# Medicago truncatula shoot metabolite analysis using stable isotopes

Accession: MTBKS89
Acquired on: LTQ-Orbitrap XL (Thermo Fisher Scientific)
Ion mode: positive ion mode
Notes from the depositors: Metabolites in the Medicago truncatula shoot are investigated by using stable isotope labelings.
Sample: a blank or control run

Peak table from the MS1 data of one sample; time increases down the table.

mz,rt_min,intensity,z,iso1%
324.202,54.11,1.3e4,-,-
583.310,54.11,1.3e4,-,-
561.414,54.11,1.2e4,-,-
188.639,54.11,1.0e4,-,-
605.440,54.14,1.2e4,-,-
459.257,54.14,1.1e4,-,-
1075.308,54.18,2.7e4,1,46
396.223,54.18,2.2e4,-,-
480.281,54.18,1.9e4,-,-
744.584,54.18,1.6e4,-,-
467.190,54.18,1.5e4,-,-
645.347,54.18,1.3e4,-,-
463.328,54.21,2.0e4,-,-
778.230,54.21,1.7e4,-,-
757.510,54.21,1.6e4,-,-
318.192,54.21,1.4e4,-,-
700.537,54.21,1.3e4,-,-
479.226,54.21,1.3e4,-,-
520.313,54.21,1.1e4,-,-
688.493,54.25,1.5e4,-,-
575.429,54.25,1.4e4,-,-
793.445,54.25,9.9e3,-,-
724.461,54.28,1.4e4,-,-
484.276,54.28,1.4e4,-,-
693.493,54.28,1.3e4,-,-
743.383,54.28,1.3e4,-,-
462.328,54.32,2.3e4,-,-
172.116,54.32,2.1e4,-,-
439.134,54.32,2.0e4,-,-
846.695,54.32,1.6e4,-,-
476.286,54.32,1.6e4,-,-
404.198,54.32,1.0e4,-,-
1219.474,54.35,3.3e4,1,52
649.403,54.35,2.5e4,1,50
200.387,54.35,1.9e4,-,-
362.218,54.35,1.9e4,-,-
386.187,54.35,1.8e4,-,-
892.658,54.35,1.8e4,-,-
587.550,54.35,1.7e4,-,-
533.382,54.35,1.5e4,-,-
